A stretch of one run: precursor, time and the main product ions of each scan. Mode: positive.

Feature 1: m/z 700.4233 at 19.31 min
{"data": [[700.4249, 100], [105.0702, 79], [683.4104, 58], [698.4950, 32], [684.3905, 25], [269.1512, 23], [340.0854, 20], [314.0894, 16], [697.5092, 11], [131.0845, 10], [133.0807, 8], [362.2437, 8], [665.3677, 8], [341.1056, 8], [301.0959, 7], [685.4171, 7], [307.1964, 7], [299.0931, 7], [371.2256, 7], [566.5582, 7], [684.5339, 7], [297.1023, 6], [413.1521, 6], [579.3275, 6], [504.1683, 6], [270.0279, 6], [577.3309, 6], [377.0594, 6]]}

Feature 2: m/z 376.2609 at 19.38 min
{"data": [[376.2616, 100], [346.2137, 26], [277.1456, 19], [304.1663, 11], [318.1820, 8], [347.2195, 6], [276.1360, 5], [330.1819, 4], [302.1555, 3], [278.1476, 3], [360.2296, 3], [319.1901, 3], [288.1367, 3], [320.1928, 2], [316.1671, 2], [290.1574, 2], [263.1311, 2], [275.1309, 2], [305.1761, 1], [289.1443, 1], [303.1624, 1], [317.1673, 1], [331.1871, 1], [361.2547, 1], [374.2906, 1], [249.1454, 1], [262.1209, 1]]}

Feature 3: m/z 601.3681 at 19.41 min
{"data": [[105.0670, 100], [121.0618, 16], [383.2761, 11], [130.0583, 11], [599.4708, 11], [599.2051, 9], [342.0543, 8], [547.3220, 8], [269.1748, 7], [274.0838, 7], [386.1205, 7], [343.0905, 6], [489.3008, 6], [131.0864, 6], [324.0901, 6], [578.1970, 6], [306.1728, 6], [107.0432, 5], [353.2050, 5], [256.1013, 5], [569.1779, 5], [434.2233, 5], [289.1642, 5], [411.2561, 5], [474.0831, 5], [488.2867, 5], [488.1512, 5], [338.1573, 5]]}

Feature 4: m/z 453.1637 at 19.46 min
{"data": [[355.2600, 100], [453.1644, 66], [401.2610, 40], [373.2733, 19], [356.2691, 16], [402.2873, 11], [107.0862, 10], [105.0651, 9], [409.3357, 6], [147.1124, 6], [413.2659, 5], [337.2541, 5], [130.0690, 4], [319.2342, 4], [95.0759, 4], [109.0957, 4], [412.2393, 4], [288.1104, 3], [371.2499, 3], [131.1056, 3], [93.0564, 3], [117.0744, 3], [323.0952, 3], [451.2747, 3], [399.3290, 3], [357.2510, 3], [286.0915, 3], [145.1601, 3]]}

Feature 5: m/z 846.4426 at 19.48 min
{"data": [[415.2091, 100], [416.2137, 82], [119.0835, 49], [437.1885, 18], [432.2346, 17], [417.2190, 16], [433.2351, 14], [120.0859, 10], [459.2736, 8], [281.1484, 6], [135.0827, 6], [413.2682, 4], [434.2250, 4], [129.0506, 2], [107.0873, 2]]}

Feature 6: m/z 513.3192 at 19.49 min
{"data": [[105.0667, 100], [103.0476, 11], [269.1573, 11], [121.0625, 11], [119.0423, 7], [96.0379, 6], [106.0710, 5], [107.0816, 5], [511.3122, 5], [133.0971, 5], [279.1725, 4], [101.0644, 4], [93.0736, 3], [147.0704, 3], [416.2014, 3], [437.1952, 3], [415.1508, 3], [120.0874, 3], [97.0407, 3], [313.1840, 3], [381.2180, 3], [339.2841, 2], [230.0373, 2], [309.1714, 2], [390.1577, 2], [407.1019, 2], [270.1295, 2], [286.1619, 2]]}

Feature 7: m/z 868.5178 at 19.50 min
{"data": [[415.2079, 100], [416.2111, 94], [437.1918, 64], [433.2479, 49], [119.0825, 47], [417.2187, 32], [432.2362, 30], [438.1949, 23], [453.1685, 19], [455.2953, 19], [455.1718, 18], [457.2573, 17], [120.0860, 11], [281.1287, 10], [440.2732, 8], [464.3229, 7], [107.0856, 7], [327.1673, 7], [332.1036, 7], [454.1754, 7], [458.1656, 7], [295.1143, 6], [456.1419, 6], [486.3305, 6], [456.2322, 6], [280.1528, 5], [539.1860, 5], [378.1936, 5]]}

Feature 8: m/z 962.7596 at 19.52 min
{"data": [[105.0702, 100], [873.7095, 73], [891.7217, 68], [909.7238, 58], [121.0663, 58], [837.6782, 54], [855.6971, 52], [874.7103, 50], [927.7507, 47], [892.7198, 35], [133.0832, 34], [945.7530, 32], [947.5348, 31], [838.6946, 29], [948.5528, 29], [456.1634, 27], [441.2690, 26], [408.2783, 23], [910.7137, 23], [269.1451, 23], [552.1807, 23], [928.7405, 21], [857.7192, 21], [574.3051, 19], [856.6900, 19], [437.1826, 19], [551.1677, 19], [836.6825, 19]]}

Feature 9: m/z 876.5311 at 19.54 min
{"data": [[105.0644, 100], [861.5063, 53], [360.1247, 38], [437.2025, 35], [103.0527, 34], [355.0976, 32], [93.0666, 32], [488.1598, 30], [438.1979, 29], [271.2110, 22], [368.2323, 22], [395.1597, 21], [328.2119, 21], [144.1044, 20], [307.1134, 20], [131.0713, 19], [860.5184, 19], [769.5997, 19], [831.4512, 19], [91.0471, 18], [463.2235, 18], [472.2781, 18], [468.1904, 17], [487.2063, 17], [594.1946, 17], [479.2742, 17], [488.2817, 17], [505.2162, 17]]}

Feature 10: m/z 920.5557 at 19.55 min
{"data": [[437.1869, 100], [906.5350, 76], [360.1267, 73], [508.2008, 66], [509.2573, 60], [510.3927, 58], [515.2394, 45], [274.0760, 44], [487.3227, 43], [905.5233, 43], [301.1339, 42], [481.2530, 41], [526.2106, 40], [254.2085, 38], [494.2615, 38], [299.1497, 36], [415.1956, 36], [103.0671, 35], [514.2587, 35], [399.3184, 34], [534.3603, 34], [520.1992, 34], [471.1457, 33], [498.2827, 33], [416.2220, 31], [269.1451, 30], [387.1092, 30], [121.0591, 29]]}

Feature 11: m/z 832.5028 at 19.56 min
{"data": [[832.5085, 100], [105.0673, 63], [816.4907, 43], [121.0653, 20], [360.1384, 19], [815.4801, 14], [133.0770, 13], [817.4974, 13], [314.1262, 12], [445.2270, 10], [446.2714, 10], [106.0726, 10], [444.2242, 8], [437.1951, 8], [407.1986, 8], [270.1552, 8], [358.2029, 7], [299.1479, 7], [401.2202, 7], [476.2731, 7], [420.2993, 7], [355.2007, 7], [438.1952, 7], [269.1414, 6], [103.0767, 6], [412.1940, 6], [289.1601, 6], [432.2144, 6]]}

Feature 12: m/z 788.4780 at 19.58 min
{"data": [[788.4796, 100], [105.0673, 31], [772.4493, 26], [771.4522, 24], [121.0624, 22], [360.1298, 7], [773.4661, 5], [106.0754, 5], [437.1836, 4], [445.2622, 3], [133.0929, 3], [103.0501, 3], [551.3254, 3], [313.1836, 2], [269.1498, 2], [377.2400, 2], [490.2782, 2], [314.1585, 2], [403.2222, 2], [117.0655, 2], [429.2368, 2], [131.0788, 2], [402.2313, 2], [469.1084, 2], [459.2616, 2], [728.4377, 2], [349.1021, 2], [489.2717, 2]]}

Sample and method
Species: Bacteria (unidentified marine isolate)
Instrument: micrOTOF-Q II
Method: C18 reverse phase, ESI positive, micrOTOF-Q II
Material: bacterial culture extract
Extract: ethyl acetate
Insecticidal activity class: C
Medium: A1 liquid medium
Title: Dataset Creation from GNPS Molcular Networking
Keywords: Marine, Bacteria
